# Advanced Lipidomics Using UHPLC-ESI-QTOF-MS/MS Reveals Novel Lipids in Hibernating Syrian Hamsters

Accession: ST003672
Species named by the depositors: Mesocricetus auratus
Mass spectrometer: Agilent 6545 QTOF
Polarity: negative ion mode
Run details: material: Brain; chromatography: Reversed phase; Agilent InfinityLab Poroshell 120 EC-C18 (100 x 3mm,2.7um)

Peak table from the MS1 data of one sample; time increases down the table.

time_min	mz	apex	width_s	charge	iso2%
15.16	101.061	6.1e2	33	-	-
15.17	983.019	1.3e3	5	-	-
15.17	263.012	5.2e2	5	-	-
15.19	257.239	1.5e3	346	-	-
15.19	199.170	6.9e2	14	-	-
15.22	482.320	6.5e2	77	-	-
15.22	472.003	6.9e2	11	-	-
15.24	482.297	6.6e2	19	-	-
15.26	605.021	7.7e2	20	-	-
15.26	242.176	6.6e2	22	-	-
15.27	719.589	6.3e2	69	-	-
15.29	715.018	6.5e2	28	-	-
15.29	294.180	5.3e2	41	-	-
15.29	138.019	5.2e2	30	-	-
15.29	99.007	5.1e2	2	-	-
15.30	312.298	6.4e2	25	-	-
15.31	433.318	5.3e2	25	-	-
15.33	940.954	5.4e2	10	-	-
15.33	118.040	5.3e2	6	-	-
15.33	1046.992	5.1e2	36	-	-
15.33	93.034	7.2e2	24	-	-
15.33	591.023	5.4e2	14	-	-
15.33	570.972	5.0e2	30	-	-
15.35	746.977	5.0e2	12	-	-
15.35	187.097	9.5e2	11	-	-
15.35	813.007	8.9e2	295	-	-
15.38	298.156	5.9e2	13	-	-
15.39	457.276	5.0e2	56	-	-
15.40	195.025	6.1e2	43	-	-
15.42	221.154	5.9e2	5	-	-
15.42	446.963	5.0e2	10	-	-
15.42	366.270	4.9e2	15	-	-
15.44	340.203	1.9e3	337	-	-
15.44	341.200	5.1e2	11	-	-
15.46	482.297	5.7e2	30	-	-
15.49	305.057	6.7e2	8	-	-
15.49	423.298	4.9e2	18	-	-
15.49	938.989	6.5e2	142	-	-
15.50	139.006	5.1e2	9	-	-
15.52	773.006	6.5e2	36	-	-
15.52	746.975	5.1e2	24	-	-
15.54	605.021	7.0e2	22	-	-
15.55	776.963	6.1e2	181	-	-
15.57	900.943	6.2e2	180	-	-
15.58	551.026	2.2e3	93	-	-
15.60	715.016	8.2e2	5	-	-
15.60	236.078	3.0e3	360	-	-
15.60	623.573	5.4e2	9	-	-
15.62	225.995	5.0e2	5	-	-
15.62	78.919	5.3e2	14	-	-
15.62	552.032	4.9e2	11	-	-
15.62	382.376	4.9e2	19	-	-
15.63	84.028	5.4e2	12	-	-
15.65	353.202	6.6e2	22	-	-
15.65	591.020	4.8e2	18	-	-
15.65	362.981	1.0e3	104	-	-
15.69	127.076	5.0e2	11	-	-
15.70	551.009	1.5e3	4	-	-
15.70	481.025	7.6e2	23	-	-
15.70	280.978	6.7e2	14	-	-
15.70	818.952	5.5e2	40	-	-
15.71	882.983	4.9e2	24	-	-
15.74	265.147	1.9e3	344	-	-
15.75	313.167	6.3e2	21	-	-
15.78	348.014	5.2e2	17	-	-
15.79	142.020	2.5e3	324	-	-
15.80	143.991	2.8e3	310	-	-
15.80	237.081	5.6e2	3	-	-
15.80	306.995	5.1e2	9	-	-
15.80	832.931	4.9e2	20	-	-
15.81	940.953	6.9e2	6	-	-
15.81	663.002	5.2e2	3	-	-
15.82	120.040	5.2e2	15	-	-
15.82	689.016	7.2e2	7	-	-
15.84	238.074	5.1e2	14	-	-
15.86	242.965	5.5e2	7	-	-
15.86	446.962	5.4e2	18	-	-
15.87	1024.040	1.3e3	355	-	-
15.87	715.019	6.9e2	35	-	-
15.87	513.991	6.4e2	30	-	-
15.88	194.082	5.7e2	11	-	-
15.88	605.022	8.2e2	9	-	-
15.88	263.012	5.2e2	35	-	-
15.88	78.919	5.8e2	15	-	-
15.88	101.060	4.9e2	4	-	-
15.89	773.001	6.4e2	5	-	-
15.89	238.073	4.9e2	4	-	-
15.90	551.025	2.1e3	12	-	-
15.90	227.201	1.5e3	187	-	-
15.91	437.435	6.2e2	12	-	-
15.95	130.943	5.2e2	41	-	-
15.95	341.198	5.9e2	22	-	-
15.96	237.080	4.9e2	5	-	-
15.96	443.258	4.9e2	23	-	-
16.00	101.061	5.9e2	21	-	-
16.00	455.025	5.1e2	5	-	-
16.00	483.022	1.9e3	323	-	-
16.01	772.998	5.0e2	4	-	-
16.03	118.969	1.0e3	6	-	-
16.03	353.203	6.3e2	20	-	-
